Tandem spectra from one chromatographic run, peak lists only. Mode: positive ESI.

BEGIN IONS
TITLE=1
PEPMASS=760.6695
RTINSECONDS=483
86.0927 17
124.9972 14
184.0726 100
185.0733 3
END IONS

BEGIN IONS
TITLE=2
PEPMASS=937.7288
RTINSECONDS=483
347.1025 15
405.1399 25
497.3113 26
519.2999 25
659.3644 97
660.3683 18
681.3535 100
682.3472 27
683.3577 32
775.5297 19
END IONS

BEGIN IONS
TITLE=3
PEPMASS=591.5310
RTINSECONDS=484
67.0529 51
79.0534 76
81.0690 75
93.0687 100
95.0790 60
105.0662 32
107.0829 47
109.0995 55
121.1026 42
142.9404 40
END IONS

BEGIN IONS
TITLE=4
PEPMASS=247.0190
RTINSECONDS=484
65.0377 12
77.0362 100
78.0416 13
79.0534 11
91.0546 85
92.0589 7
93.0667 6
103.0522 9
115.0513 18
127.0552 5
END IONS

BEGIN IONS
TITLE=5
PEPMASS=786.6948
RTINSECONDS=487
86.0927 17
124.9995 12
184.0726 100
185.0761 2
END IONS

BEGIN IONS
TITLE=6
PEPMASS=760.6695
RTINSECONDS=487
86.0946 15
124.9995 12
166.0649 1
184.0726 100
185.0761 3
END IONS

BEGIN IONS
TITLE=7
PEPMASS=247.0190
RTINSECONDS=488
65.0410 12
77.0398 100
78.0416 21
79.0552 27
91.0546 74
92.0569 13
103.0584 10
115.0535 12
127.8984 11
189.0694 11
END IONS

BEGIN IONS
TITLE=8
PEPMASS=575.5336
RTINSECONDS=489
67.0513 40
69.0683 28
77.0416 29
79.0534 46
81.0709 100
91.0546 28
93.0648 43
94.0662 26
95.0810 79
109.1016 26
END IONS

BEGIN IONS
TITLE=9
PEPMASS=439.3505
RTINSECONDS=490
79.0552 72
81.0727 60
91.0526 94
93.0727 66
95.0850 81
105.0704 100
119.0869 94
121.1026 72
147.1168 58
159.1177 56
END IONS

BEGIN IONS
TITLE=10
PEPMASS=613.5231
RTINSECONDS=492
79.0516 73
81.0690 100
91.0526 74
93.0687 95
95.0830 96
105.0683 70
119.0846 90
131.0834 67
133.1010 51
145.1011 55
END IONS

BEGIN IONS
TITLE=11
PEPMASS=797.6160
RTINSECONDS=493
81.0690 7
85.0272 6
93.0687 5
95.0850 6
97.0281 7
184.0726 10
243.0818 9
519.2952 100
520.2982 14
521.3114 15
END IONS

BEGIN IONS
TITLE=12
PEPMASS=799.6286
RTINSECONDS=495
81.0690 13
95.0850 17
97.0281 13
109.1016 10
184.0726 41
243.0882 23
519.2952 100
520.2935 30
521.3068 97
522.3116 21
END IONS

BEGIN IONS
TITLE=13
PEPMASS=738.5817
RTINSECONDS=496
67.0513 43
79.0534 41
81.0672 100
91.0546 28
93.0687 59
95.0850 79
107.0850 24
109.0973 21
121.1003 20
306.2802 17
END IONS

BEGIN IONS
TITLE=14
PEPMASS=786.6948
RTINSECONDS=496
86.0927 14
124.9995 11
184.0726 100
185.0733 2
END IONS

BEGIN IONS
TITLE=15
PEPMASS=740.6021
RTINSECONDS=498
67.0513 32
79.0516 27
81.0672 100
91.0506 19
93.0687 27
95.0830 92
107.0850 12
109.1016 24
119.0846 11
306.2802 19
END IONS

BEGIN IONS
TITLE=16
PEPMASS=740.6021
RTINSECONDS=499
67.0513 27
79.0516 28
81.0672 100
91.0526 18
93.0687 32
95.0830 91
107.0850 13
109.1016 26
119.0846 12
306.2802 18
END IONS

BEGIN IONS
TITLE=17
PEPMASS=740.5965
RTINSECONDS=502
67.0529 30
79.0534 37
81.0672 95
91.0546 20
93.0687 35
95.0830 100
105.0683 20
109.1016 39
120.9675 22
306.2802 19
END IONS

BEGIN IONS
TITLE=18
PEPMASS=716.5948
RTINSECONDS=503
67.0513 42
79.0516 20
81.0672 95
83.0839 11
85.0989 10
91.0506 11
93.0687 21
95.0830 100
109.0973 31
306.2802 16
END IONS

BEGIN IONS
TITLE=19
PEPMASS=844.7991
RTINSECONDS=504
69.0683 10
81.0709 14
95.0850 15
109.1016 9
119.0846 11
133.1010 10
262.2572 100
263.2555 17
280.2597 55
298.2764 24
END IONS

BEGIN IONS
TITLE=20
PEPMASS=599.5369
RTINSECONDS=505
67.0529 100
69.0666 40
77.0380 56
79.0498 61
81.0690 96
91.0546 71
93.0687 100
95.0850 78
105.0662 34
119.0802 30
END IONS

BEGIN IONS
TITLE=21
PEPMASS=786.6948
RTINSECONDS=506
86.0927 11
124.9995 10
184.0726 100
185.0789 3
END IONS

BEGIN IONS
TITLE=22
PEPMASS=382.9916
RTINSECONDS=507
68.9952 23
108.0186 28
109.0289 40
137.0220 100
153.0192 88
155.0507 35
228.0387 25
229.0471 59
245.0444 23
301.0355 78
END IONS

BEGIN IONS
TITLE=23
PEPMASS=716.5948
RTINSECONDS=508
67.0513 35
79.0534 20
81.0672 100
83.0857 16
85.0989 13
91.0546 16
93.0687 24
95.0830 98
109.1016 35
306.2802 13
END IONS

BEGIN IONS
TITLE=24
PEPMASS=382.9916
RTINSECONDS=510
109.0268 38
115.0557 22
127.0529 26
137.0220 100
153.0192 82
155.0481 38
228.0449 29
229.0471 56
245.0444 25
301.0355 94
END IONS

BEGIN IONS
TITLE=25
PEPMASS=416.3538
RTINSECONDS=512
93.0687 6
95.0830 19
105.0683 11
107.0469 20
121.0643 7
122.0727 11
123.0785 51
135.0817 7
151.0715 100
152.0741 8
END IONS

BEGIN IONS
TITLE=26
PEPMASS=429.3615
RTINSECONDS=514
91.0506 27
105.0683 13
107.0829 17
109.0995 15
119.0824 24
121.0621 41
122.0682 20
137.0938 60
149.0938 13
165.0881 100
END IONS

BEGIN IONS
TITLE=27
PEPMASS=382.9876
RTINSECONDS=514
68.9952 29
109.0247 51
115.0535 28
137.0196 97
153.0141 85
155.0507 43
228.0387 31
229.0502 67
245.0444 28
301.0355 100
END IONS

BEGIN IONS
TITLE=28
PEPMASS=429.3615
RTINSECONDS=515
91.0526 25
107.0829 14
109.0995 15
119.0846 22
121.0621 38
122.0727 17
136.0871 12
137.0938 60
149.0963 13
165.0881 100
END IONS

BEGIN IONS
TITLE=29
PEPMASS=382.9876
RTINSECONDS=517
68.9952 27
109.0268 46
127.0552 28
137.0220 100
153.0192 95
155.0456 46
200.0445 23
228.0418 28
229.0471 64
301.0320 86
END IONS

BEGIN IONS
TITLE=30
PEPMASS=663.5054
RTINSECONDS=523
147.1168 3
251.0509 7
327.0749 100
328.0822 10
383.1382 73
384.1441 8
439.1977 45
440.2102 8
495.2602 9
496.2670 2
END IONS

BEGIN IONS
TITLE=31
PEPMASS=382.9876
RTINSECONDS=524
109.0247 47
115.0535 41
137.0196 100
153.0192 82
155.0507 64
171.0427 36
183.0414 32
228.0387 35
229.0502 67
301.0355 80
END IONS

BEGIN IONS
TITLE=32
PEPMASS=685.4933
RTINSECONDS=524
73.0434 100
147.0622 85
149.0414 22
207.0324 73
208.0316 17
221.0881 29
266.9968 40
281.0515 27
324.9839 17
341.0265 25
END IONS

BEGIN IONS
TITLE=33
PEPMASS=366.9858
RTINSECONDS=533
93.0292 35
108.0186 35
121.0261 100
128.0581 26
136.0179 23
153.0192 40
187.0409 21
213.0518 28
229.0502 45
285.0342 97
END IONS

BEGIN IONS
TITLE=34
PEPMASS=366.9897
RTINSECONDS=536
93.0312 28
108.0186 35
121.0261 92
128.0581 19
136.0131 21
153.0192 37
184.0476 17
213.0518 23
229.0502 49
285.0376 100
END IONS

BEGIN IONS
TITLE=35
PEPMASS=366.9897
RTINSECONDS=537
93.0332 33
108.0186 36
121.0261 97
128.0581 18
136.0131 22
153.0192 38
187.0381 17
213.0548 26
229.0471 48
285.0411 100
END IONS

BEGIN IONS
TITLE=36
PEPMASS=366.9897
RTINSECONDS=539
93.0292 29
108.0186 36
121.0261 87
128.0604 20
136.0155 21
153.0192 38
184.0532 21
213.0518 27
229.0502 50
285.0342 100
END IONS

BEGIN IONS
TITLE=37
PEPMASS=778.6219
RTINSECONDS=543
86.0927 17
124.9972 15
184.0726 100
185.0761 2
END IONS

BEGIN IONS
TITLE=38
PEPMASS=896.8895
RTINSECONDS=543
67.0546 37
79.0534 31
81.0672 89
93.0687 37
95.0810 100
107.0829 22
109.1016 41
121.1026 27
123.1148 21
133.1010 27
END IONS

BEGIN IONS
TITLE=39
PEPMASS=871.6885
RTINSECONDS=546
459.2180 7
460.2227 5
461.2328 3
533.2542 100
534.2563 23
535.2594 2
592.2652 19
593.2764 80
594.2786 22
595.2815 2
END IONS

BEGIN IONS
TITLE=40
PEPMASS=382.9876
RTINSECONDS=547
68.9952 14
109.0247 11
121.0261 9
127.0529 17
137.0196 23
153.0166 100
155.0456 26
201.0557 12
217.0483 12
229.0502 23
END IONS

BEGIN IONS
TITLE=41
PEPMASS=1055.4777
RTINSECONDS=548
73.0451 20
147.0671 36
207.0294 23
221.0820 98
267.0035 23
281.0515 100
282.0506 14
341.0189 52
355.0689 42
1053.7725 25
END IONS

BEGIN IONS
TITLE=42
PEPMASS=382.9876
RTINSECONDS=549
68.9935 10
109.0247 9
115.0535 9
127.0529 15
137.0196 22
153.0166 100
155.0456 24
201.0557 10
217.0483 12
229.0502 25
END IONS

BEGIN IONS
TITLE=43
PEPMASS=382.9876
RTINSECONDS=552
109.0268 14
115.0535 11
127.0529 19
137.0220 29
153.0141 100
155.0507 30
173.0582 10
201.0557 11
217.0483 13
229.0471 26
END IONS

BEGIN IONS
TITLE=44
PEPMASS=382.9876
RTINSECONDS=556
68.9935 15
109.0247 13
121.0283 13
127.0552 20
137.0244 24
153.0141 100
155.0481 27
201.0557 13
217.0483 14
229.0502 26
END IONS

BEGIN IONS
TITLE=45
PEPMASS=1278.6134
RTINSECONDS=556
147.0647 21
207.0294 22
221.0820 100
222.0871 11
281.0481 81
282.0506 15
341.0151 40
342.0247 11
355.0689 59
356.0720 16
END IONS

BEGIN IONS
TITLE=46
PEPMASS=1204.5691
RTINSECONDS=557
147.0647 30
207.0353 25
221.0820 98
222.0871 16
281.0481 100
282.0506 21
341.0189 65
342.0171 18
355.0689 50
356.0643 15
END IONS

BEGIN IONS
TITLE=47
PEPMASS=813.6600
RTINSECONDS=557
435.2574 3
447.2180 4
461.2284 7
462.2396 3
507.2756 7
508.2715 2
534.2610 14
535.2689 100
536.2729 21
537.2731 2
END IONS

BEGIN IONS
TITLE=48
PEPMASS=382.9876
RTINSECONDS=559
109.0311 11
115.0513 11
121.0306 14
127.0506 21
137.0220 30
153.0166 100
155.0507 32
201.0557 12
217.0513 13
229.0471 25
END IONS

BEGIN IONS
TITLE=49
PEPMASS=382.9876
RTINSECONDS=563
68.9952 14
77.0398 13
109.0268 14
115.0557 15
127.0529 15
137.0220 27
153.0192 100
155.0456 29
217.0513 15
229.0502 33
END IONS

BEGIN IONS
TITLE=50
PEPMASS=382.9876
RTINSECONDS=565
109.0247 13
121.0306 16
127.0552 16
131.0483 13
137.0220 23
153.0192 100
155.0532 25
183.0414 13
201.0528 15
229.0471 26
END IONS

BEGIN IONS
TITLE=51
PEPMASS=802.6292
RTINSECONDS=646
71.0721 5
79.0516 8
81.0690 12
86.0965 23
91.0526 5
93.0707 13
95.0850 17
107.0808 5
121.1003 7
146.9803 100
END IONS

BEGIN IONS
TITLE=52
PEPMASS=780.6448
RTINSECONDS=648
86.0927 19
124.9972 15
184.0726 100
185.0761 3
END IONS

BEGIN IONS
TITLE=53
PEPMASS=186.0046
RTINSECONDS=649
65.0377 22
66.0465 11
67.0412 30
77.0362 52
78.0325 30
80.0461 10
92.0491 100
93.0569 76
106.0627 47
106.9051 21
END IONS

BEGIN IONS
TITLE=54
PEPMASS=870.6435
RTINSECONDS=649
81.0690 10
86.0946 19
91.0546 5
93.0707 7
95.0850 7
109.0995 4
146.9803 100
597.4951 9
619.4691 27
620.4829 7
END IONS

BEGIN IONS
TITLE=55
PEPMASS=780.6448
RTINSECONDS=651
86.0927 17
124.9972 15
184.0726 100
185.0761 3
END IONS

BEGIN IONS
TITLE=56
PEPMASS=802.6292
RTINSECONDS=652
67.0529 9
79.0534 12
81.0690 17
83.0857 6
86.0927 30
91.0526 6
93.0687 14
95.0870 13
135.1198 7
146.9803 100
END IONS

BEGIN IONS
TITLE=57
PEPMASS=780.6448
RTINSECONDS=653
86.0927 15
124.9995 14
184.0726 100
185.0733 2
END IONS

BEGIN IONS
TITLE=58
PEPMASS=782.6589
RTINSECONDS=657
86.0927 17
124.9995 15
184.0726 100
185.0733 2
END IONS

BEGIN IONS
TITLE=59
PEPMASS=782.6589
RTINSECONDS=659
86.0927 18
124.9972 15
184.0726 100
185.0761 3
END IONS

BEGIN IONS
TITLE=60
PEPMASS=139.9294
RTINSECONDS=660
57.9349 100
59.9280 92
61.9227 9
67.9405 7
83.9365 14
138.0562 6
END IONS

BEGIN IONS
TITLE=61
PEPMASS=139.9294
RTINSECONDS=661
57.9318 100
58.9280 5
59.9280 69
60.9301 6
61.9291 6
62.9639 3
67.9337 5
98.9684 3
100.9548 3
END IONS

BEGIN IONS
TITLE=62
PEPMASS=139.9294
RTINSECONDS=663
55.9342 6
56.9641 7
57.9318 100
58.9328 5
59.9280 91
60.9348 5
61.9307 5
84.9329 5
95.0870 5
100.9548 5
END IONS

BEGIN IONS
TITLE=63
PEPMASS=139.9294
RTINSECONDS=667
56.9595 22
57.9318 100
59.9265 38
60.9317 7
61.9323 7
62.9639 4
63.9270 4
65.0344 4
67.9371 8
68.9341 7
END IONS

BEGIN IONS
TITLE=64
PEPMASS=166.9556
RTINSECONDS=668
56.9641 7
67.9321 100
68.9307 32
69.9314 32
70.9445 14
71.9303 15
72.9315 7
83.9309 52
84.9574 59
87.9345 7
END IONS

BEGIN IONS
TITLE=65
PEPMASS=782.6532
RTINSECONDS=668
71.0739 1
86.0927 17
87.0980 1
104.1058 1
124.9995 12
166.0649 1
184.0726 100
185.0733 2
END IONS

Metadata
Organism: Dillenia philippinensis
Mass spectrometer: Xevo G2-S QTof
Study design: Water decoctions of plant biowaste (fruit peels, bark, leaves) were profiled by untargeted LC-MS/MS to find dye compounds. The design compares chemical profiles between plant species.
Latitude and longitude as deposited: 32.88 N, 117.23 W
Extract: hot water (100 °C, 30 min)
Material: fruit peel water extract
Title: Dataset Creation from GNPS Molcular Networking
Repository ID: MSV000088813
